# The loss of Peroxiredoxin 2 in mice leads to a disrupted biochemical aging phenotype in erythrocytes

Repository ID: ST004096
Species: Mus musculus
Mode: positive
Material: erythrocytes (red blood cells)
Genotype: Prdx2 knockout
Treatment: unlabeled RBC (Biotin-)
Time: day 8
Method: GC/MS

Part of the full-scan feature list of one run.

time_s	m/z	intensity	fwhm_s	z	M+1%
751	206.0	8.9e4	1	-	-
751	96.0	7.9e4	1	-	-
752	146.3	9.1e4	2	-	-
752	300.2	7.0e4	4	-	-
753	341.0	6.4e4	1	-	-
754	96.1	1.4e5	3	-	-
754	69.0	1.1e5	2	-	-
754	56.2	8.5e4	1	-	-
754	97.2	6.4e4	1	-	-
754	84.1	6.4e4	2	-	-
755	57.1	7.8e4	1	-	-
755	67.2	2.4e5	1	-	-
755	93.1	2.2e5	2	-	-
755	106.2	1.7e5	1	-	-
755	133.1	1.7e5	2	-	-
755	91.1	1.7e5	2	-	-
755	105.1	1.6e5	1	-	-
755	74.3	1.6e5	3	-	-
755	81.1	1.4e5	1	-	-
755	95.1	1.3e5	2	-	-
755	148.1	1.3e5	3	-	-
755	78.1	1.2e5	2	-	-
755	54.2	1.0e5	1	-	-
755	94.1	1.0e5	1	-	-
755	71.2	9.0e4	1	-	-
755	121.2	8.7e4	1	-	-
755	120.1	7.8e4	1	-	-
755	156.1	6.6e4	2	-	-
756	117.1	2.1e5	1	-	-
756	80.1	1.6e5	2	-	-
756	55.1	1.4e5	2	-	-
756	119.1	1.3e5	1	-	-
756	150.2	1.2e5	1	-	-
756	129.0	1.2e5	2	-	-
756	116.3	8.5e4	2	-	-
756	282.1	8.3e4	2	-	-
756	66.5	8.2e4	2	-	-
756	94.5	7.8e4	3	-	-
756	221.2	6.9e4	3	-	-
756	92.1	6.3e4	2	-	-
756	299.1	1.3e5	2	-	-
756	131.2	6.9e4	2	-	-
756	72.1	9.3e4	2	-	-
757	258.2	2.2e5	1	-	-
757	209.2	1.1e5	2	-	-
758	206.1	7.8e4	4	-	-
759	205.2	7.5e4	1	-	-
759	96.1	1.2e5	3	-	-
759	283.1	7.7e4	1	-	-
759	93.1	1.1e5	4	-	-
759	69.0	7.0e4	3	-	-
760	209.1	1.3e5	2	-	-
760	146.4	7.6e4	2	-	-
762	72.3	1.3e5	3	-	-
762	191.1	1.2e5	2	-	-
763	318.1	7.6e4	2	-	-
763	299.2	1.2e5	3	-	-
763	282.2	8.9e4	1	-	-
763	193.1	7.5e4	2	-	-
764	95.1	6.8e4	3	-	-
764	156.1	6.6e4	2	-	-
764	129.0	6.6e4	1	-	-
765	116.9	6.6e4	2	-	-
765	119.0	7.2e4	2	-	-
765	148.1	1.1e5	1	-	-
766	208.3	1.1e5	3	-	-
766	71.1	7.8e4	2	-	-
766	193.2	8.5e4	6	1	24
767	298.8	8.0e4	2	-	-
767	56.0	7.6e4	1	-	-
768	146.1	7.9e4	2	-	-
769	131.2	8.1e4	1	-	-
769	149.1	8.2e4	1	-	-
769	299.3	1.5e5	1	-	-
769	96.1	1.0e5	3	-	-
770	191.1	1.2e5	2	-	-
771	204.6	1.0e5	1	-	-
771	245.1	8.4e4	1	-	-
771	146.5	7.7e4	2	-	-
772	131.3	6.5e4	2	-	-
772	93.1	8.1e4	1	-	-
772	95.7	7.2e4	3	-	-
773	205.5	7.0e4	2	-	-
773	206.6	1.9e5	2	-	-
773	282.2	9.6e4	1	-	-
773	96.1	1.0e5	1	-	-
773	133.2	9.3e4	4	-	-
773	145.9	8.4e4	2	-	-
775	206.1	9.1e4	3	-	-
775	144.9	6.6e4	3	-	-
775	146.5	8.7e4	2	-	-
776	95.2	7.2e4	3	-	-
776	91.1	7.2e4	1	-	-
776	79.1	7.2e4	1	-	-
776	283.2	7.2e4	1	-	-
776	133.3	7.1e4	1	-	-
776	221.2	6.5e4	3	-	-
777	280.6	7.7e4	3	-	-
778	206.4	1.2e5	5	-	-
778	74.2	1.5e5	4	-	-
778	204.1	7.6e4	2	-	-
778	130.8	6.3e4	5	-	-
779	149.2	9.0e4	1	-	-
779	148.2	1.2e5	5	-	-
779	72.2	9.9e4	5	-	-
779	340.8	6.5e4	4	-	-
781	133.0	1.4e5	3	-	-
781	59.1	7.2e4	2	-	-
782	74.1	1.3e5	5	-	-
782	267.2	6.5e4	2	-	-
782	146.4	7.6e4	3	-	-
782	341.1	1.2e5	2	-	-
782	205.9	7.1e4	3	-	-
783	95.1	7.9e4	3	-	-
784	331.4	2.5e5	1	-	-
784	69.1	2.2e5	1	-	-
784	77.0	1.8e5	1	-	-
784	132.3	1.2e5	1	-	-
784	65.1	1.1e5	1	-	-
784	78.3	1.1e5	2	-	-
784	72.3	1.1e5	4	-	-
784	79.1	1.0e5	1	-	-
784	70.2	1.0e5	2	-	-
784	119.2	1.0e5	1	-	-
784	106.1	9.8e4	1	-	-
784	103.0	9.8e4	2	-	-
784	120.2	9.0e4	1	-	-
784	83.1	8.4e4	2	-	-
784	67.0	6.7e4	1	-	-
784	71.2	2.5e5	1	-	-
784	206.5	1.8e5	1	-	-
784	85.2	1.6e5	1	-	-
784	134.1	1.5e5	1	-	-
784	56.2	1.3e5	1	-	-
784	117.1	1.2e5	1	-	-
784	54.2	1.1e5	1	-	-
784	134.9	8.6e4	2	-	-
784	97.2	8.0e4	1	-	-
784	131.2	6.6e4	2	-	-
784	283.3	6.6e4	1	-	-
786	372.2	1.3e5	2	1	35
786	221.1	6.7e4	5	-	-
786	299.3	1.4e5	3	-	-
786	209.1	1.1e5	3	-	-
786	301.2	7.7e4	2	1	30
787	149.1	3.1e5	1	1	15
787	57.2	1.2e5	1	-	-
787	148.1	9.5e4	3	-	-
787	167.0	6.5e4	2	-	-
788	132.9	1.0e5	3	-	-
788	355.2	6.9e4	2	-	-
789	205.5	9.4e4	1	-	-
789	298.9	8.3e4	2	-	-
789	190.6	8.8e4	1	-	-
790	91.1	9.6e4	4	-	-
790	117.0	8.4e4	2	-	-
791	129.2	7.7e4	3	-	-
792	55.1	1.1e5	2	-	-
792	79.1	9.9e4	1	-	-
792	67.1	7.8e4	2	-	-
792	72.0	1.1e5	1	-	-
793	77.1	9.0e4	4	-	-
793	97.2	7.0e4	1	-	-
793	129.2	8.1e4	1	-	-
793	66.9	7.4e4	2	-	-
793	315.2	8.4e4	1	-	-
793	325.1	6.9e4	2	-	-
794	342.1	6.3e4	4	-	-
794	355.1	6.6e4	4	-	-
794	195.3	6.5e4	1	-	-
795	72.4	1.8e5	3	-	-
795	145.2	7.3e4	2	-	-
795	96.1	9.7e4	7	-	-
795	93.1	1.1e5	2	-	-
795	128.9	9.3e4	6	-	-
795	298.5	7.1e4	1	-	-
795	354.1	6.8e4	2	-	-
795	146.3	1.1e5	4	-	-
795	312.4	9.7e4	3	-	-
795	221.2	9.2e4	4	-	-
795	310.9	6.7e4	3	-	-
796	341.1	1.2e5	4	-	-
796	95.8	1.1e5	2	-	-
796	283.1	8.8e4	3	-	-
797	299.2	1.3e5	11	-	-
797	206.0	8.7e4	3	-	-
798	193.1	1.0e5	4	-	-
798	192.2	6.5e4	3	-	-
798	76.2	6.5e4	2	-	-
798	135.1	7.3e4	1	-	-
798	205.4	6.6e4	2	-	-
799	206.4	1.4e5	3	-	-
799	133.2	9.1e4	3	-	-
799	93.1	1.0e5	5	-	-
800	311.5	7.9e4	4	-	-
800	191.1	1.7e5	2	-	-
800	340.8	9.0e4	2	-	-
800	97.1	6.6e4	1	-	-
801	205.2	8.8e4	3	-	-
802	342.1	6.6e4	2	-	-
